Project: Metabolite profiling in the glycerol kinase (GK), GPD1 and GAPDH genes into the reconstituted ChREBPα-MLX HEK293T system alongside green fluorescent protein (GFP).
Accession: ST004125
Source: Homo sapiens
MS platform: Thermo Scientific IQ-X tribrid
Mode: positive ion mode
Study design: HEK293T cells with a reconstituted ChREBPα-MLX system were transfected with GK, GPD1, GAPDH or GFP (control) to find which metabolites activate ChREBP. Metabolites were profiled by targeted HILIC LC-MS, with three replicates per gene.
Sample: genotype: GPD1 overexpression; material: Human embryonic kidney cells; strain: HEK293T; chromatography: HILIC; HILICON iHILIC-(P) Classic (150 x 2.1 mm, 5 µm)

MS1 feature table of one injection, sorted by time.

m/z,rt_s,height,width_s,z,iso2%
244.080,329,7.2e4,9,-,-
246.170,329,7.0e4,20,-,-
378.134,329,6.9e4,8,-,-
184.043,329,5.8e4,6,-,-
118.090,329,5.4e4,17,-,-
226.144,329,5.4e4,17,-,-
288.067,329,5.2e4,14,-,-
262.111,329,5.2e4,8,-,-
257.150,329,4.8e4,29,-,-
280.097,329,4.7e4,9,-,-
112.087,329,4.6e4,20,-,-
121.084,329,4.5e4,43,-,-
253.119,329,4.3e4,15,-,-
239.149,329,4.0e4,17,-,-
188.176,329,3.8e4,14,-,-
354.134,329,3.7e4,6,-,-
115.087,329,3.5e4,34,-,-
119.016,331,2.4e5,20,-,-
266.056,331,1.4e5,12,-,-
203.103,331,1.3e5,31,-,-
188.128,331,1.2e5,9,-,-
125.071,331,1.2e5,38,-,-
255.109,331,1.2e5,6,-,-
221.113,331,8.5e4,14,-,-
136.043,331,7.4e4,20,-,-
218.103,331,7.0e4,20,-,-
227.103,331,4.8e4,23,-,-
131.118,331,3.4e4,26,-,-
158.084,332,1.6e5,8,-,-
145.097,332,3.9e4,11,-,-
312.112,334,3.1e5,11,1,-
282.049,334,2.7e5,9,-,-
487.179,334,1.2e5,6,-,-
336.177,334,5.9e4,23,-,-
266.075,334,5.6e4,7,-,-
252.049,334,5.2e4,18,-,-
455.181,334,4.7e4,7,-,-
162.055,334,3.2e4,9,-,-
243.038,335,5.6e5,11,1,6
267.109,335,3.8e5,9,1,-
174.124,335,3.0e5,9,-,-
175.087,335,2.4e5,11,-,-
132.081,335,2.0e5,11,-,-
206.095,335,1.9e5,11,-,-
227.064,335,1.7e5,11,-,-
157.076,335,1.5e5,11,-,-
219.077,335,1.4e5,11,-,-
409.172,335,1.1e5,9,-,-
265.035,335,1.1e5,12,-,-
413.143,335,1.1e5,9,-,-
240.123,335,6.7e4,9,-,-
118.065,335,6.1e4,12,-,-
158.060,335,5.4e4,11,-,-
283.033,335,5.2e4,9,-,-
201.066,335,5.0e4,7,-,-
177.076,335,4.6e4,17,-,-
160.076,335,4.5e4,12,-,-
251.055,335,4.2e4,15,-,-
249.061,335,4.2e4,11,-,-
212.114,335,3.5e4,9,-,-
170.060,335,3.2e4,11,-,-
373.245,335,3.2e4,9,-,-
127.123,337,3.1e5,9,-,-
146.060,337,2.8e5,11,-,-
163.071,337,1.3e5,9,-,-
76.039,337,1.1e5,11,-,-
409.188,337,1.0e5,11,-,-
275.172,337,8.8e4,11,-,-
201.087,337,8.4e4,14,-,-
144.081,337,7.6e4,12,-,-
237.087,337,7.1e4,12,-,-
458.154,337,5.6e4,11,-,-
112.039,337,5.3e4,11,-,-
345.178,337,5.3e4,15,-,-
230.093,337,4.0e4,8,-,-
145.061,337,3.9e4,11,-,-
117.058,337,3.5e4,8,-,-
215.103,337,3.4e4,11,-,-
257.114,337,3.3e4,11,-,-
218.093,337,3.3e4,9,-,-
187.072,338,4.2e5,9,-,-
245.077,338,2.5e5,9,-,-
239.139,338,2.3e5,31,1,-
205.106,338,1.8e5,12,-,-
227.079,338,1.2e5,12,-,-
126.055,338,1.1e5,31,-,-
281.009,338,9.0e4,12,-,-
331.097,338,7.4e4,9,-,-
209.056,338,6.8e4,9,-,-
114.055,338,6.7e4,41,-,-
673.341,338,4.7e4,9,-,-
366.167,338,4.0e4,6,-,-
246.109,340,2.5e5,8,-,-
285.120,340,2.4e5,8,-,-
162.022,340,1.8e5,23,-,-
295.129,340,1.3e5,9,1,-
273.049,340,7.1e4,8,-,-
227.114,340,6.8e4,8,-,-
289.140,340,6.1e4,6,-,-
276.119,340,5.1e4,9,-,-
187.063,340,4.0e4,9,-,-
156.102,340,3.9e4,28,-,-
154.086,340,3.7e4,31,-,-
192.087,340,3.4e4,25,-,-
331.162,340,3.3e4,11,-,-
134.081,341,8.5e4,20,-,-
103.050,341,5.9e4,9,-,-
332.074,341,4.5e4,28,-,-
206.086,343,1.4e5,17,-,-
160.061,343,9.2e4,11,-,-
104.075,343,5.0e4,8,-,-
88.039,343,4.6e4,11,-,-
313.984,343,4.4e4,12,-,-
244.118,343,3.9e4,14,-,-
188.056,345,6.5e5,9,1,-
153.041,345,4.1e4,11,-,-
232.044,345,3.6e4,17,-,-
130.086,346,3.9e5,6,-,-
139.050,346,2.5e5,15,-,-
196.097,346,2.4e5,8,-,-
219.098,346,1.2e5,6,-,-
133.061,346,7.7e4,25,-,-
157.068,346,4.6e4,6,-,-
102.091,346,3.8e4,37,-,-
339.049,346,3.8e4,9,-,-
192.033,348,6.0e5,9,1,6
179.041,348,4.8e5,11,-,-
177.044,348,4.5e5,11,-,-
102.128,348,3.9e5,34,1,-
111.055,348,3.7e5,9,-,-
124.087,348,2.7e5,35,-,-
501.055,348,2.6e5,8,-,-
184.074,348,2.4e5,43,-,-
446.055,348,2.4e5,8,-,-
229.155,348,2.4e5,32,1,-
444.058,348,2.3e5,8,-,-
607.061,348,2.2e5,6,-,-
605.064,348,2.2e5,8,-,-
660.064,348,2.2e5,8,-,-
707.077,348,2.2e5,9,-,-
658.067,348,1.8e5,8,-,-
99.055,348,1.8e5,34,-,-
74.096,348,1.7e5,38,-,-
215.139,348,1.7e5,17,-,-
181.038,348,1.7e5,9,-,-
552.061,348,1.6e5,8,-,-
208.170,348,1.6e5,35,1,-
287.045,348,1.5e5,9,-,-
603.068,348,1.5e5,9,-,-
448.052,348,1.5e5,8,-,-
721.056,348,1.4e5,8,-,-
662.061,348,1.3e5,8,-,-
336.054,348,1.3e5,20,-,-
247.167,348,1.3e5,9,-,-
283.051,348,1.2e5,9,-,-
503.052,348,1.2e5,8,-,-
88.076,348,1.2e5,32,-,-
182.191,348,1.2e5,40,-,-
173.092,348,1.2e5,22,-,-
609.059,348,1.2e5,9,-,-
495.064,348,1.1e5,9,-,-
393.052,348,1.0e5,9,-,-
207.124,348,1.0e5,29,-,-
342.045,348,9.9e4,17,-,-
550.064,348,9.7e4,11,1,-
308.092,348,9.4e4,16,-,-
553.060,348,9.3e4,8,-,-
158.154,348,8.9e4,44,-,-
202.180,348,8.8e4,40,-,-
442.061,348,8.6e4,6,-,-
327.167,348,7.6e4,23,-,-
269.977,348,7.6e4,9,-,-
241.082,348,7.3e4,8,-,-
352.054,348,7.3e4,9,-,-
245.150,348,7.2e4,11,-,-
306.264,348,7.2e4,9,-,-
120.102,348,7.0e4,26,-,-
82.053,348,7.0e4,9,-,-
234.097,348,7.0e4,9,-,-
88.064,348,6.8e4,12,-,-
395.048,348,6.4e4,14,-,-
732.000,348,6.3e4,15,-,-
133.080,348,6.3e4,20,-,-
166.098,348,5.7e4,31,-,-
79.229,348,5.3e4,6,-,-
123.964,348,5.2e4,29,-,-
132.077,348,5.2e4,16,-,-
730.003,348,5.1e4,9,-,-
290.241,348,4.9e4,9,-,-
151.097,348,4.5e4,38,-,-
358.198,348,4.4e4,15,-,-
79.451,348,4.3e4,11,-,-
737.991,348,4.3e4,11,-,-
365.208,348,4.3e4,34,-,-
149.024,348,4.0e4,32,-,-
127.087,348,4.0e4,37,-,-
296.065,348,4.0e4,8,-,-
389.057,348,3.9e4,12,-,-
116.144,348,3.8e4,9,-,-
71.037,348,3.5e4,8,-,-
344.182,348,3.5e4,26,-,-
204.135,349,6.2e5,12,1,-
261.091,349,4.1e5,8,-,-
141.066,349,3.5e5,11,-,-
499.058,349,3.5e5,8,-,-
88.112,349,2.8e5,32,-,-
338.051,349,2.8e5,17,-,-
285.048,349,2.7e5,8,-,-
497.061,349,2.7e5,8,-,-
340.048,349,2.3e5,17,-,-
90.091,349,2.0e5,32,-,-
279.094,349,1.6e5,11,-,-
554.059,349,1.6e5,8,1,48
367.151,349,1.5e5,11,1,-
121.966,349,1.2e5,37,-,-
210.076,349,1.1e5,6,-,-
188.129,349,1.0e5,8,-,-
371.316,349,1.0e5,12,-,-
129.102,349,9.8e4,8,-,-
733.998,349,9.8e4,8,-,-
735.994,349,9.3e4,9,-,-
872.077,349,8.7e4,8,1,108
391.054,349,8.2e4,14,-,-
132.066,349,7.3e4,29,-,-
450.049,349,6.8e4,8,-,-
146.081,349,6.7e4,23,-,-
200.176,349,5.8e4,6,-,-
138.066,349,5.4e4,19,-,-
871.080,349,5.2e4,8,-,-
147.113,349,5.2e4,41,-,-
114.893,349,4.8e4,25,-,-
240.098,349,4.6e4,9,-,-
383.218,349,4.5e4,11,-,-
289.041,349,4.4e4,8,-,-
96.044,349,4.3e4,26,-,-
228.233,349,4.3e4,6,-,-
298.022,349,4.2e4,8,-,-
117.102,349,3.8e4,28,-,-
275.124,349,3.7e4,11,-,-
156.066,349,3.6e4,26,-,-
193.134,349,3.5e4,32,-,-
348.070,349,3.4e4,31,-,-
146.027,351,5.5e5,9,1,-
176.038,351,4.9e5,11,-,-
274.076,351,4.5e5,9,-,-
158.027,351,3.3e5,9,-,-
74.024,351,2.2e5,9,-,-
217.082,351,1.7e5,11,-,-
273.080,351,1.1e5,9,-,-
257.050,351,8.5e4,6,-,-
100.022,351,6.6e4,11,-,-
270.134,351,5.4e4,9,-,-
175.058,352,5.3e5,6,-,-
112.896,352,2.0e5,17,-,-
191.032,352,1.8e5,6,-,-
164.057,352,8.7e4,14,-,-
180.087,352,7.9e4,17,-,-
172.037,352,7.1e4,9,-,-
158.081,352,7.1e4,11,-,-
125.000,352,5.1e4,17,-,-
165.065,352,4.6e4,11,-,-
164.038,352,4.4e4,8,-,-
218.139,354,2.7e5,6,-,-
219.098,354,2.1e5,9,-,-
232.155,354,1.7e5,6,-,-
148.061,354,9.6e4,22,-,-
232.004,354,8.7e4,6,-,-
212.086,354,7.3e4,28,-,-
167.070,354,6.7e4,11,-,-
96.922,354,5.4e4,20,-,-
216.030,354,5.2e4,9,-,-
366.167,354,4.8e4,6,-,-
307.166,354,3.7e4,6,-,-
246.170,354,3.4e4,14,-,-
276.119,355,5.2e5,8,-,-
199.072,355,2.0e5,9,-,-
257.125,355,1.7e5,9,-,-
106.050,355,1.3e5,9,-,-
234.078,355,1.0e5,11,-,-
172.133,355,1.0e5,8,-,-
205.119,355,9.3e4,15,-,-
273.049,355,8.9e4,6,-,-
301.151,355,7.8e4,9,-,-
254.102,355,6.5e4,14,-,-
294.119,355,6.3e4,8,-,-
204.029,355,5.8e4,8,-,-
182.068,355,5.3e4,11,-,-
230.114,355,5.0e4,34,-,-
226.108,355,3.7e4,26,-,-
292.133,355,3.6e4,8,-,-
144.102,357,6.3e5,9,1,-
118.092,357,6.1e5,8,-,-
420.198,357,5.0e5,22,1,-
218.114,357,4.6e5,9,1,-
190.108,357,2.9e5,11,-,-
235.093,357,2.4e5,8,-,-
147.077,357,1.9e5,12,-,-
272.090,357,1.8e5,8,-,-
406.183,357,1.1e5,11,-,-
118.095,357,1.0e5,8,-,-
340.162,357,7.0e4,6,-,-
356.219,357,6.8e4,6,-,-
315.167,357,6.5e4,6,-,-
214.949,357,6.3e4,8,-,-
230.922,357,5.6e4,6,-,-
357.178,357,4.8e4,11,-,-
384.055,357,4.0e4,9,-,-
256.118,357,3.9e4,8,-,-
394.183,359,5.9e5,9,1,-
175.072,359,4.2e5,8,1,-
158.118,359,3.4e5,15,-,-
158.045,359,3.1e5,8,-,-
163.054,359,2.6e5,8,-,-
84.081,359,2.0e5,9,-,-
279.101,359,1.4e5,6,-,-
352.093,359,1.3e5,8,-,-
162.113,359,1.2e5,8,-,-
177.087,359,1.2e5,9,-,-
160.133,359,1.1e5,8,-,-
318.166,359,1.0e5,8,-,-
73.078,359,8.0e4,8,-,-
117.749,359,6.7e4,6,-,-
288.067,359,5.9e4,8,-,-
96.081,359,5.8e4,8,-,-
145.134,359,5.0e4,9,-,-
602.339,359,4.6e4,9,-,-
317.146,360,6.5e4,5,-,-
72.085,360,4.9e4,8,-,-
381.189,360,4.0e4,8,-,-
182.048,363,4.5e5,9,-,-
160.097,365,6.6e5,6,-,-
203.139,365,6.3e5,8,-,-
262.091,365,1.1e5,6,-,-
220.004,366,1.4e5,8,-,-
138.053,368,5.9e5,9,-,-
289.237,369,5.5e5,9,-,-
268.104,370,6.5e5,7,-,-
116.401,370,6.5e5,7,-,-
719.058,372,4.6e5,27,-,-
141.066,372,2.7e5,7,-,-
146.092,375,3.7e5,6,-,-
130.159,375,2.6e5,6,-,-
214.091,375,2.1e5,21,-,-
218.114,375,2.1e5,7,-,-
206.102,375,1.8e5,4,-,-
261.145,375,1.6e5,9,-,-
230.103,375,1.4e5,6,-,-
184.073,375,1.4e5,15,-,-
112.896,375,1.3e5,6,-,-
205.097,375,8.2e4,15,-,-
249.037,375,6.2e4,4,-,-
144.102,376,3.7e5,15,1,-
234.079,376,1.9e5,9,-,-
159.051,376,1.8e5,4,-,-
163.060,376,1.5e5,7,-,-
248.124,376,1.5e5,7,-,-
125.071,376,1.5e5,10,-,-
171.089,376,9.7e4,6,-,-
241.155,376,9.3e4,12,-,-
243.134,376,7.9e4,7,-,-
204.143,376,6.9e4,7,-,-
275.124,376,6.9e4,6,-,-
172.133,376,6.3e4,7,-,-
96.068,376,5.3e4,6,-,-
203.053,378,5.3e5,6,-,-
97.028,378,4.2e5,6,-,-
99.044,378,2.9e5,7,-,-
168.066,378,2.1e5,12,-,-
186.076,378,1.6e5,7,-,-
386.147,378,5.1e4,6,-,-
101.023,378,4.7e4,4,-,-
216.123,378,4.4e4,9,-,-
152.071,379,4.7e5,8,1,-
259.075,379,1.9e5,7,-,-
116.064,379,1.1e5,4,-,-
100.076,379,8.7e4,9,-,-
105.090,379,4.7e4,9,-,-
172.097,381,4.4e5,11,1,25
102.128,381,2.8e5,10,-,-
230.114,381,1.4e5,9,-,-
115.050,381,9.3e4,8,-,-
125.000,381,3.6e4,11,-,-
148.097,382,6.1e5,6,-,-
278.124,382,5.3e5,8,1,-
260.113,382,1.5e5,8,-,-
158.093,382,4.5e4,6,-,-
446.055,384,3.3e5,18,-,-
244.129,384,2.9e5,6,-,-
147.077,384,2.5e5,25,-,-
552.061,384,2.4e5,9,-,-
707.077,384,2.3e5,18,-,-
239.106,384,2.3e5,6,-,-
448.052,384,1.9e5,9,-,-
553.060,384,1.8e5,14,-,-
658.067,384,1.6e5,8,-,-
342.045,384,1.4e5,17,-,-
721.056,384,1.4e5,17,-,-
662.062,384,1.3e5,11,-,-
551.063,384,1.3e5,11,-,-
550.064,384,1.2e5,11,-,-
